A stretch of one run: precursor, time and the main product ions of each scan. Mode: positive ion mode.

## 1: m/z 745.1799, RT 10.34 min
Peak: 101.063 / 16; Peak: 255.172 / 22; Peak: 261.126 / 16; Peak: 295.153 / 22; Peak: 296.909 / 16; Peak: 443.254 / 22; Peak: 540.790 / 15; Peak: 559.509 / 16; Peak: 580.038 / 15; Peak: 580.372 / 16; Peak: 619.448 / 23; Peak: 664.952 / 19; Peak: 668.998 / 33; Peak: 669.938 / 17; Peak: 670.473 / 16; Peak: 701.040 / 16; Peak: 703.420 / 17; Peak: 720.562 / 19; Peak: 725.830 / 54; Peak: 726.510 / 23; Peak: 743.189 / 19; Peak: 745.180 / 100

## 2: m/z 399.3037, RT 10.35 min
Peak: 115.962 / 19; Peak: 137.092 / 4; Peak: 163.079 / 7; Peak: 182.058 / 4; Peak: 207.111 / 7; Peak: 244.025 / 5; Peak: 254.931 / 4; Peak: 270.976 / 4; Peak: 274.935 / 5; Peak: 284.851 / 6; Peak: 285.942 / 5; Peak: 339.185 / 9; Peak: 342.262 / 5; Peak: 345.985 / 6; Peak: 367.991 / 5; Peak: 372.952 / 5; Peak: 376.001 / 5; Peak: 389.720 / 5; Peak: 397.252 / 5; Peak: 397.300 / 6; Peak: 397.324 / 5; Peak: 399.306 / 100

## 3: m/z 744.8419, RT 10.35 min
Peak: 101.096 / 10; Peak: 163.020 / 7; Peak: 206.133 / 7; Peak: 294.987 / 6; Peak: 331.215 / 6; Peak: 365.027 / 7; Peak: 392.905 / 7; Peak: 393.213 / 8; Peak: 422.286 / 7; Peak: 430.285 / 6; Peak: 537.955 / 6; Peak: 576.209 / 7; Peak: 578.912 / 7; Peak: 597.852 / 8; Peak: 597.919 / 8; Peak: 635.037 / 8; Peak: 641.427 / 7; Peak: 725.819 / 8; Peak: 735.459 / 8; Peak: 743.167 / 7; Peak: 743.240 / 8; Peak: 744.836 / 100

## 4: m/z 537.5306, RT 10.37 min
Peak: 137.070 / 4; Peak: 197.080 / 5; Peak: 226.208 / 7; Peak: 251.113 / 4; Peak: 281.293 / 5; Peak: 282.254 / 5; Peak: 282.281 / 100; Peak: 283.245 / 4; Peak: 283.282 / 33; Peak: 292.075 / 5; Peak: 299.310 / 10; Peak: 300.312 / 8; Peak: 302.990 / 4; Peak: 311.005 / 4; Peak: 315.239 / 4; Peak: 333.153 / 4; Peak: 443.178 / 5; Peak: 455.202 / 5; Peak: 489.810 / 7; Peak: 492.013 / 5; Peak: 535.314 / 4; Peak: 537.536 / 70

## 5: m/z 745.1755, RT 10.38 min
Peak: 185.148 / 10; Peak: 214.135 / 7; Peak: 228.147 / 8; Peak: 233.076 / 7; Peak: 273.171 / 8; Peak: 293.194 / 8; Peak: 331.735 / 6; Peak: 532.042 / 6; Peak: 565.074 / 9; Peak: 577.135 / 6; Peak: 592.918 / 6; Peak: 610.996 / 9; Peak: 701.589 / 7; Peak: 703.427 / 6; Peak: 704.464 / 10; Peak: 725.481 / 9; Peak: 725.820 / 6; Peak: 741.998 / 8; Peak: 742.390 / 7; Peak: 743.067 / 7; Peak: 743.512 / 11; Peak: 745.177 / 100

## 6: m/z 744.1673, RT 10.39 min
Peak: 171.058 / 29; Peak: 173.045 / 26; Peak: 175.133 / 27; Peak: 251.150 / 26; Peak: 318.327 / 26; Peak: 351.228 / 26; Peak: 401.230 / 33; Peak: 427.129 / 29; Peak: 434.888 / 28; Peak: 466.798 / 32; Peak: 468.306 / 33; Peak: 487.298 / 36; Peak: 572.959 / 31; Peak: 673.009 / 27; Peak: 680.457 / 48; Peak: 725.832 / 70; Peak: 730.082 / 25; Peak: 735.018 / 29; Peak: 737.177 / 29; Peak: 740.683 / 28; Peak: 741.166 / 35; Peak: 744.168 / 100

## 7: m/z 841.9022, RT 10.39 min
Peak: 81.031 / 67; Peak: 101.096 / 59; Peak: 135.968 / 62; Peak: 209.018 / 64; Peak: 261.110 / 82; Peak: 263.161 / 67; Peak: 291.165 / 72; Peak: 322.202 / 72; Peak: 325.022 / 59; Peak: 365.868 / 62; Peak: 456.296 / 67; Peak: 523.367 / 62; Peak: 579.078 / 62; Peak: 699.462 / 69; Peak: 760.074 / 87; Peak: 811.542 / 92; Peak: 818.542 / 67; Peak: 826.091 / 100; Peak: 838.242 / 72; Peak: 838.914 / 72; Peak: 839.916 / 62; Peak: 840.252 / 79

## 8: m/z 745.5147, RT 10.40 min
Peak: 128.952 / 18; Peak: 194.055 / 18; Peak: 302.713 / 23; Peak: 325.209 / 19; Peak: 345.232 / 19; Peak: 372.255 / 17; Peak: 409.775 / 19; Peak: 411.967 / 23; Peak: 441.305 / 21; Peak: 463.061 / 20; Peak: 506.986 / 23; Peak: 574.197 / 16; Peak: 613.906 / 17; Peak: 692.270 / 20; Peak: 716.002 / 15; Peak: 719.865 / 19; Peak: 725.498 / 21; Peak: 726.177 / 32; Peak: 735.146 / 21; Peak: 739.965 / 25; Peak: 743.493 / 18; Peak: 745.515 / 100

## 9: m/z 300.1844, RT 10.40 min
Peak: 87.045 / 41; Peak: 104.992 / 43; Peak: 132.987 / 46; Peak: 235.060 / 48; Peak: 242.153 / 37; Peak: 251.987 / 61; Peak: 253.173 / 76; Peak: 258.227 / 35; Peak: 281.049 / 52; Peak: 283.152 / 100; Peak: 298.355 / 83

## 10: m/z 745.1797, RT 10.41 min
Peak: 101.070 / 7; Peak: 157.105 / 7; Peak: 185.113 / 6; Peak: 186.020 / 7; Peak: 215.146 / 9; Peak: 235.168 / 7; Peak: 253.046 / 11; Peak: 261.134 / 18; Peak: 267.169 / 7; Peak: 273.195 / 8; Peak: 350.141 / 7; Peak: 350.968 / 7; Peak: 524.395 / 7; Peak: 693.775 / 9; Peak: 703.043 / 10; Peak: 725.496 / 9; Peak: 725.848 / 9; Peak: 726.167 / 7; Peak: 726.499 / 7; Peak: 737.839 / 10; Peak: 743.533 / 12; Peak: 745.178 / 100

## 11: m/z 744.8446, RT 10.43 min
Peak: 137.059 / 6; Peak: 156.096 / 6; Peak: 195.805 / 4; Peak: 257.166 / 6; Peak: 267.174 / 5; Peak: 268.123 / 5; Peak: 273.199 / 5; Peak: 305.873 / 8; Peak: 319.144 / 5; Peak: 407.191 / 4; Peak: 436.941 / 5; Peak: 476.817 / 5; Peak: 561.354 / 7; Peak: 563.410 / 5; Peak: 676.496 / 6; Peak: 702.025 / 4; Peak: 725.791 / 5; Peak: 725.827 / 6; Peak: 741.017 / 10; Peak: 741.520 / 5; Peak: 741.919 / 8; Peak: 744.843 / 100

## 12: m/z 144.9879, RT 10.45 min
Peak: 116.971 / 3; Peak: 117.982 / 4; Peak: 121.923 / 3; Peak: 121.966 / 100; Peak: 123.966 / 9; Peak: 131.960 / 23; Peak: 132.966 / 12

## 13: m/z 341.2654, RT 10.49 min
Peak: 131.085 / 7; Peak: 134.998 / 10; Peak: 137.050 / 6; Peak: 208.943 / 12; Peak: 290.993 / 6; Peak: 293.838 / 7; Peak: 300.985 / 5; Peak: 339.166 / 6; Peak: 339.199 / 6; Peak: 341.264 / 100

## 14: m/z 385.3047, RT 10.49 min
Peak: 125.126 / 67; Peak: 192.923 / 46; Peak: 217.046 / 46; Peak: 220.069 / 77; Peak: 268.102 / 33; Peak: 279.119 / 40; Peak: 305.905 / 33; Peak: 317.901 / 54; Peak: 318.209 / 48; Peak: 319.060 / 35; Peak: 319.223 / 46; Peak: 327.140 / 33; Peak: 351.214 / 33; Peak: 363.205 / 56; Peak: 382.992 / 50; Peak: 383.217 / 38; Peak: 383.286 / 100

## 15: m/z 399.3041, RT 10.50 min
Peak: 95.912 / 7; Peak: 131.974 / 3; Peak: 133.974 / 5; Peak: 171.023 / 3; Peak: 250.961 / 3; Peak: 331.933 / 4; Peak: 341.977 / 3; Peak: 345.990 / 3; Peak: 347.991 / 10; Peak: 367.000 / 7; Peak: 368.002 / 8; Peak: 369.005 / 3; Peak: 373.959 / 5; Peak: 375.959 / 7; Peak: 377.004 / 11; Peak: 378.007 / 15; Peak: 378.995 / 10; Peak: 381.705 / 3; Peak: 388.003 / 4; Peak: 397.221 / 3; Peak: 397.300 / 10; Peak: 399.310 / 100

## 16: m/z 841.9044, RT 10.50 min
Peak: 232.983 / 7; Peak: 247.038 / 6; Peak: 291.097 / 6; Peak: 348.931 / 7; Peak: 375.004 / 7; Peak: 378.223 / 6; Peak: 383.062 / 7; Peak: 400.781 / 11; Peak: 452.289 / 6; Peak: 473.289 / 10; Peak: 612.406 / 6; Peak: 661.428 / 7; Peak: 670.932 / 7; Peak: 745.207 / 8; Peak: 758.062 / 7; Peak: 802.046 / 8; Peak: 839.184 / 8; Peak: 839.557 / 7; Peak: 839.922 / 9; Peak: 840.093 / 17; Peak: 840.339 / 9; Peak: 841.911 / 100
